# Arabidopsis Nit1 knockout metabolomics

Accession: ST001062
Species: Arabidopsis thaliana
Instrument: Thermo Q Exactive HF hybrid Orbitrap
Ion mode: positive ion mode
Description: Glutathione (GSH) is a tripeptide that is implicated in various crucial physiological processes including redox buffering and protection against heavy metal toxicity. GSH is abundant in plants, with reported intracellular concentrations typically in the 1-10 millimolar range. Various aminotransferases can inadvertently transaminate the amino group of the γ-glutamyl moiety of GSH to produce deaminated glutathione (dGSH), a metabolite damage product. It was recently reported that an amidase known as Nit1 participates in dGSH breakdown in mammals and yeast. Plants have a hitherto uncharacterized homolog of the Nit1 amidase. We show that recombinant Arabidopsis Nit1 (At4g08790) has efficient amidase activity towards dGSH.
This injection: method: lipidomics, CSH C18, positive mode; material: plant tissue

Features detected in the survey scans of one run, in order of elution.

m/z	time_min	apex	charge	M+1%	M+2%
746.002	8.64	4.0e5	2	115	-
851.675	8.66	4.8e5	1	49	-
675.591	8.66	2.0e6	1	49	15
670.636	8.66	1.0e6	1	50	15
716.672	8.66	6.9e5	1	62	-
635.598	8.66	6.3e5	1	52	-
1040.283	8.67	9.8e5	1	86	87
214.101	8.69	1.1e6	-	-	-
1016.847	8.69	3.7e5	1	70	41
774.625	8.70	1.6e6	1	30	-
750.631	8.70	5.1e5	-	-	-
751.639	8.71	1.5e6	1	61	14
773.621	8.72	2.9e6	-	-	-
789.595	8.72	8.3e5	1	51	21
955.668	8.72	3.6e5	1	55	-
920.313	8.73	2.6e6	1	87	78
772.614	8.73	7.0e5	-	-	-
654.656	8.75	1.1e6	1	46	-
758.003	8.75	8.1e5	2	93	-
409.383	8.76	4.6e5	1	37	-
704.635	8.76	4.1e5	1	55	-
659.612	8.77	6.9e5	1	46	-
214.106	8.79	6.0e5	-	-	-
722.703	8.79	4.9e5	1	61	-
1021.800	8.79	3.9e5	1	84	37
744.686	8.79	3.6e5	-	-	-
543.493	8.79	3.5e5	1	45	-
865.689	8.84	2.0e6	1	41	-
214.080	8.84	1.4e6	-	-	-
860.733	8.84	1.1e6	1	52	-
884.709	8.84	3.7e5	-	-	-
1105.309	8.85	1.4e6	1	103	104
214.102	8.85	1.2e6	-	-	-
1039.277	8.85	1.2e6	1	97	-
1055.470	8.85	6.2e5	-	-	-
263.820	8.86	2.9e6	-	-	-
866.727	8.86	2.9e6	-	-	-
1082.315	8.86	2.8e6	1	83	81
264.069	8.86	2.7e6	2	34	-
263.570	8.86	2.7e6	-	-	-
1081.311	8.86	2.4e6	-	-	-
264.319	8.86	1.7e6	2	24	-
263.829	8.86	1.7e6	2	56	-
263.579	8.86	1.6e6	-	-	-
264.078	8.86	1.6e6	2	39	-
1124.378	8.86	1.4e6	1	93	95
1041.271	8.86	1.4e6	1	51	26
872.681	8.86	9.7e5	-	-	-
1086.309	8.86	6.7e5	-	-	-
1111.364	8.86	4.3e5	1	49	-
397.383	8.86	4.2e5	-	-	-
130.161	8.86	3.6e5	-	-	-
304.209	8.86	8.3e5	-	-	-
871.679	8.88	1.6e6	-	-	-
867.730	8.88	1.5e6	1	36	-
214.101	8.89	1.3e6	-	-	-
214.106	8.90	5.1e5	-	-	-
214.033	8.90	3.8e5	-	-	-
131.163	8.91	1.8e6	-	-	-
214.072	8.92	4.4e5	-	-	-
920.771	8.93	2.3e6	1	59	20
962.819	8.93	9.8e5	1	71	-
132.138	8.93	5.7e5	-	-	-
223.181	8.93	3.7e5	-	-	-
131.163	8.93	2.3e6	-	-	-
338.342	8.93	3.9e5	-	-	-
913.669	8.94	1.4e6	1	58	26
209.081	8.94	1.3e6	-	-	-
191.071	8.94	1.0e6	1	18	-
764.635	8.94	9.3e5	1	63	-
919.751	8.94	8.8e5	-	-	-
543.493	8.94	3.8e5	-	-	-
704.635	8.95	8.3e5	1	56	-
504.515	8.95	6.8e5	-	-	-
214.102	8.96	1.1e6	-	-	-
258.098	8.98	7.7e5	-	-	-
214.148	8.98	3.6e5	-	-	-
413.267	8.98	4.1e6	1	25	-
1017.849	8.98	8.1e5	-	-	-
1021.801	8.98	8.0e5	1	79	-
317.115	8.98	6.4e5	-	-	-
279.141	8.98	4.7e5	-	-	-
901.741	8.98	4.7e5	1	33	-
579.294	8.98	4.3e5	-	-	-
371.241	8.98	4.0e5	-	-	-
611.555	8.98	3.5e5	1	38	-
1016.845	9.03	1.1e6	-	-	-
746.002	9.04	9.7e5	2	115	-
149.019	9.04	6.0e5	-	-	-
665.624	9.04	4.1e5	-	-	-
214.033	9.04	3.6e5	-	-	-
763.575	9.05	4.4e5	-	-	-
773.605	9.05	4.0e5	1	47	-
686.646	9.06	7.0e5	1	56	-
214.106	9.09	6.3e5	-	-	-
214.102	9.10	1.2e6	-	-	-
1115.303	9.10	5.9e5	1	111	67
1114.301	9.10	4.4e5	-	-	-
163.133	9.11	1.7e6	-	-	-
1043.842	9.12	4.1e5	-	-	-
789.690	9.13	1.8e6	1	58	15
749.697	9.13	8.8e5	-	-	-
805.663	9.13	3.5e5	-	-	-
750.701	9.15	4.8e5	1	39	-
323.197	9.15	4.8e5	-	-	-
279.178	9.15	4.6e5	-	-	-
787.744	9.15	4.1e5	-	-	-
756.688	9.15	3.7e5	-	-	-
279.174	9.15	3.6e5	-	-	-
766.724	9.15	3.5e5	-	-	-
1044.845	9.15	3.5e5	1	43	-
996.331	9.16	2.1e6	-	-	-
268.300	9.16	1.3e6	1	17	-
999.328	9.16	4.0e5	1	56	-
214.147	9.16	3.9e5	-	-	-
994.332	9.17	2.1e6	-	-	-
214.080	9.17	1.3e6	-	-	-
995.332	9.18	2.4e6	-	-	-
997.331	9.18	1.4e6	1	63	-
550.593	9.18	5.7e5	1	39	-
236.073	9.19	1.3e6	-	-	-
214.101	9.19	1.1e6	-	-	-
579.293	9.20	3.6e5	-	-	-
703.622	9.22	5.4e5	1	43	-
1155.328	9.25	2.3e6	1	113	-
1181.327	9.25	1.5e6	1	89	46
282.084	9.25	1.4e6	-	-	-
1113.291	9.25	1.1e6	1	89	105
1198.396	9.25	8.2e5	1	92	-
125.480	9.26	4.0e6	3	29	-
125.810	9.26	3.6e6	-	-	-
125.369	9.26	3.4e6	-	-	-
282.574	9.26	3.1e6	2	39	-
282.324	9.26	3.1e6	-	-	-
282.074	9.26	2.6e6	-	-	-
1129.464	9.26	2.1e6	1	95	57
282.823	9.26	2.0e6	2	26	-
1129.171	9.26	1.8e6	1	97	66
282.584	9.26	1.8e6	2	38	-
282.334	9.26	1.7e6	-	-	-
125.921	9.26	1.6e6	-	-	-
1179.327	9.26	1.4e6	-	-	-
282.833	9.26	1.2e6	-	-	-
1130.505	9.26	8.0e5	-	-	-
126.032	9.26	6.9e5	-	-	-
1129.506	9.26	6.9e5	-	-	-
135.084	9.26	4.7e5	-	-	-
163.133	9.27	1.8e6	-	-	-
130.162	9.27	3.9e5	-	-	-
770.663	9.28	2.6e6	-	-	-
151.076	9.28	1.8e6	-	-	-
829.566	9.28	1.6e6	1	64	30
1180.328	9.28	1.5e6	-	-	-
794.682	9.28	1.3e6	1	58	-
463.358	9.28	7.2e5	-	-	-
409.383	9.28	6.0e5	-	-	-
842.727	9.28	5.3e5	-	-	-
461.342	9.28	4.7e5	-	-	-
327.305	9.28	4.3e5	-	-	-
191.910	9.28	2.9e6	-	-	-
787.580	9.28	2.7e6	1	61	22
421.311	9.28	5.1e5	-	-	-
353.248	9.28	5.0e5	-	-	-
599.483	9.29	7.4e5	-	-	-
247.167	9.29	6.3e5	-	-	-
766.277	9.29	4.8e5	-	-	-
793.245	9.29	3.6e5	-	-	-
191.665	9.30	3.1e6	-	-	-
873.695	9.30	2.4e6	1	57	-
191.915	9.30	1.7e6	-	-	-
915.687	9.30	8.3e5	1	57	-
667.546	9.30	7.8e5	-	-	-
793.661	9.30	6.6e5	-	-	-
489.373	9.30	6.5e5	-	-	-
964.835	9.30	1.1e6	-	-	-
978.846	9.30	4.4e5	-	-	-
197.117	9.30	3.9e5	-	-	-
966.840	9.31	3.9e5	-	-	-
214.080	9.33	1.3e6	-	-	-
923.789	9.33	5.6e5	-	-	-
880.720	9.35	3.0e6	1	67	24
863.692	9.35	6.1e5	1	69	31
543.493	9.35	5.1e5	1	47	-
885.675	9.35	1.1e6	1	67	21
920.772	9.38	6.4e5	-	-	-
214.099	9.38	1.3e6	-	-	-
214.032	9.38	3.6e5	-	-	-
214.102	9.39	1.4e6	-	-	-
214.074	9.39	5.9e5	-	-	-
214.109	9.39	4.1e5	-	-	-
279.175	9.39	3.8e5	-	-	-
131.163	9.40	2.4e6	-	-	-
925.727	9.40	4.3e5	1	66	17
706.651	9.41	5.6e5	1	70	-
436.343	9.43	6.6e5	1	27	-
150.027	9.44	3.1e6	1	5	-
543.493	9.45	4.1e5	1	51	-
1188.320	9.48	4.4e5	1	103	-
214.106	9.52	5.2e5	-	-	-
323.197	9.53	5.1e5	-	-	-
532.546	9.55	4.9e5	1	29	-
722.719	9.55	4.8e5	1	59	-
131.163	9.56	2.4e6	-	-	-
1068.351	9.56	2.5e6	1	104	100
369.352	9.56	4.7e5	1	38	-
1021.800	9.57	2.1e6	1	75	34
981.808	9.57	3.8e5	1	94	38
1016.845	9.58	2.7e6	1	72	31
772.698	9.60	6.0e5	1	58	-
477.446	9.60	4.2e5	1	45	-
133.590	9.62	1.3e6	3	34	-
133.701	9.62	1.0e6	3	20	-
133.812	9.62	8.4e5	-	-	-
133.593	9.62	4.1e5	3	28	-
300.578	9.62	4.0e5	-	-	-
383.331	9.63	4.8e5	-	-	-
353.305	9.63	4.1e5	1	33	-
743.633	9.63	3.8e5	1	67	-
1041.826	9.67	4.4e5	1	73	-
141.001	9.68	4.1e6	-	-	-
163.133	9.68	1.9e6	-	-	-
902.730	9.69	2.6e6	-	-	-
409.383	9.69	7.5e5	-	-	-
891.685	9.69	5.3e5	1	59	35
410.387	9.69	3.7e5	-	-	-
917.700	9.69	3.6e5	1	79	-
901.727	9.71	4.3e6	-	-	-
903.734	9.73	8.6e5	-	-	-
994.860	9.73	6.9e5	1	76	30
999.815	9.73	5.4e5	1	74	41
709.591	9.73	4.8e5	1	42	-
922.788	9.74	7.5e5	1	72	-
704.635	9.74	4.1e5	1	65	-
927.743	9.74	5.8e5	-	-	-
214.102	9.75	1.2e6	-	-	-
214.109	9.75	4.5e5	-	-	-
214.074	9.76	6.6e5	-	-	-
214.031	9.76	3.6e5	-	-	-
325.221	9.81	5.1e5	-	-	-
966.828	9.83	5.5e5	1	72	-
971.784	9.83	4.1e5	-	-	-
682.651	9.86	1.4e6	1	58	12
687.607	9.86	8.5e5	1	62	-
214.145	9.87	3.9e5	-	-	-
812.729	9.88	1.3e6	1	63	20
817.685	9.88	6.2e5	1	61	11
545.509	9.89	6.3e5	1	50	-
695.575	9.91	8.2e5	1	57	8
131.163	9.91	2.3e6	-	-	-
690.620	9.91	6.5e5	1	47	-
129.102	9.91	5.1e5	-	-	-
395.368	9.91	5.1e5	1	29	-
704.635	9.91	5.0e5	1	46	-
1142.369	9.92	2.8e6	1	101	102
409.383	9.92	5.9e5	1	36	-
709.591	9.94	9.6e5	1	45	15
214.071	9.99	3.7e5	-	-	-
477.446	10.00	3.6e5	1	46	-
131.163	10.00	2.5e6	-	-	-
214.102	10.00	1.5e6	-	-	-
214.030	10.00	3.6e5	-	-	-
817.684	10.01	8.2e5	1	65	23
774.714	10.01	5.4e5	-	-	-
545.509	10.01	2.8e6	1	39	9
872.772	10.05	4.1e6	1	68	20
877.727	10.05	2.7e6	1	64	22
846.756	10.05	8.8e5	1	62	21
851.712	10.05	5.9e5	1	64	-
150.027	10.07	3.4e6	-	-	-
898.787	10.07	2.4e6	1	62	27
834.714	10.07	2.1e6	1	62	16
903.743	10.07	1.4e6	1	70	26
839.669	10.07	6.3e5	1	49	14
214.080	10.08	1.5e6	-	-	-
683.575	10.10	7.7e5	1	45	-
383.368	10.10	4.1e5	1	40	-
1014.829	10.11	2.1e6	1	78	31
1019.784	10.11	1.5e6	1	69	31
678.620	10.11	7.0e5	1	53	-
747.609	10.11	4.4e5	1	61	-
131.163	10.13	2.5e6	1	7	-
214.101	10.13	1.3e6	-	-	-
141.001	10.14	4.3e6	-	-	-
924.803	10.14	8.6e5	1	66	27
1022.892	10.14	7.3e5	1	75	-
1027.847	10.14	6.8e5	1	74	22
929.758	10.14	5.0e5	-	-	-
214.148	10.15	4.2e5	-	-	-
135.084	10.16	3.6e5	-	-	-
212.075	10.16	4.3e5	-	-	-
686.646	10.19	2.4e6	1	48	16
691.601	10.19	5.1e5	1	51	-
214.034	10.19	4.1e5	-	-	-
756.724	10.19	3.5e5	1	55	-
579.294	10.22	4.8e5	1	38	-
999.815	10.25	1.1e6	1	69	30
994.860	10.26	1.1e6	1	73	32
545.509	10.31	2.8e6	1	48	9
845.716	10.31	2.1e6	1	64	18
1000.852	10.31	1.0e6	1	80	33
713.564	10.31	4.2e5	1	64	-
395.368	10.33	1.1e6	1	35	-
279.145	10.33	4.7e5	-	-	-
209.081	10.34	1.5e6	-	-	-
191.071	10.34	1.1e6	1	14	-
964.813	10.34	4.9e5	1	76	29
532.440	10.34	3.8e5	-	-	-
710.682	10.34	3.6e5	1	46	-
409.383	10.35	1.7e6	1	36	-
711.606	10.36	1.4e6	1	55	14
706.651	10.36	8.8e5	1	45	-
141.001	10.40	4.1e6	1	7	-
214.071	10.40	4.0e5	-	-	-
848.772	10.40	1.2e6	1	60	18
755.669	10.40	8.7e5	1	52	-
853.727	10.40	6.6e5	1	77	-
477.446	10.41	1.3e6	1	36	-
750.713	10.41	7.7e5	1	61	29
130.161	10.41	4.0e5	-	-	-
874.787	10.43	1.1e6	1	54	22
879.742	10.43	6.9e5	1	74	20
279.174	10.43	4.8e5	-	-	-
214.106	10.43	6.7e5	-	-	-
214.074	10.45	4.9e5	-	-	-
132.138	10.48	5.8e5	-	-	-
900.803	10.48	1.1e6	1	61	-
905.758	10.48	7.3e5	1	58	23
149.017	10.48	4.0e5	-	-	-
131.163	10.49	2.5e6	-	-	-
144.175	10.49	7.0e5	1	10	-
214.074	10.49	6.1e5	-	-	-
214.109	10.50	3.8e5	-	-	-
711.607	10.51	4.6e5	1	59	-
926.818	10.51	3.8e5	1	81	36
383.368	10.51	6.8e5	-	-	-
680.636	10.51	5.2e5	1	68	-
150.027	10.52	3.9e6	-	-	-
685.591	10.53	9.8e5	1	62	17
149.019	10.53	5.7e5	-	-	-
214.031	10.54	3.9e5	-	-	-
579.294	10.56	4.2e5	1	47	-
131.163	10.58	2.6e6	-	-	-
150.027	10.58	3.5e6	-	-	-
926.818	10.59	5.4e5	1	59	15
790.745	10.60	8.2e5	1	63	-
795.701	10.60	3.8e5	1	77	-
816.761	10.63	7.7e5	1	64	21
409.383	10.64	1.0e6	1	32	-
821.716	10.64	3.9e5	1	60	-
1022.892	10.64	1.2e6	1	74	36
1027.846	10.64	9.6e5	1	71	26
978.849	10.64	3.7e5	1	72	-
214.080	10.65	1.5e6	-	-	-
749.624	10.66	4.2e5	-	-	-
842.776	10.66	3.1e6	1	70	25
847.732	10.66	1.6e6	1	62	-
214.148	10.66	3.8e5	-	-	-
214.102	10.67	1.6e6	-	-	-
701.613	10.69	8.2e5	1	18	-
795.700	10.72	1.8e6	1	54	17
562.536	10.72	7.3e5	1	34	-
715.580	10.72	5.2e5	1	40	-
327.305	10.72	3.6e5	-	-	-
885.748	10.73	3.9e5	1	64	-
880.792	10.75	1.2e6	1	61	21
141.001	10.76	3.8e6	-	-	-
747.609	10.76	5.9e5	-	-	-
131.163	10.77	2.8e6	-	-	-
992.845	10.77	2.1e6	1	80	32
997.800	10.77	1.7e6	1	70	29
748.612	10.77	5.8e5	-	-	-
902.818	10.77	5.3e5	1	65	16
876.802	10.77	4.4e5	1	70	-
132.138	10.81	6.8e5	-	-	-
265.144	10.85	3.6e5	-	-	-
302.145	10.88	3.0e6	-	-	-
218.920	10.89	4.3e5	-	-	-
338.233	10.91	4.4e5	-	-	-
131.163	10.92	2.7e6	-	-	-
978.865	10.93	1.4e6	1	67	-
890.763	10.93	6.1e5	-	-	-
983.820	10.93	5.1e5	1	68	-
868.828	10.96	8.2e5	-	-	-
980.868	10.96	7.1e5	1	43	23
897.864	10.96	4.2e5	1	76	-
939.914	10.96	6.9e5	1	68	25
985.822	10.96	3.8e5	1	56	-
163.133	10.99	1.8e6	-	-	-
830.777	10.99	8.4e5	1	49	-
279.141	10.99	5.9e5	-	-	-
579.294	10.99	5.6e5	-	-	-
303.147	10.99	4.3e5	-	-	-
226.952	10.99	1.1e6	-	-	-
279.174	11.01	5.2e5	-	-	-
214.034	11.02	4.4e5	-	-	-
225.210	11.03	3.6e5	-	-	-
823.732	11.04	4.2e6	1	61	21
844.792	11.04	9.8e5	1	73	32
562.536	11.04	7.4e5	1	35	-
849.747	11.04	5.8e5	1	55	-
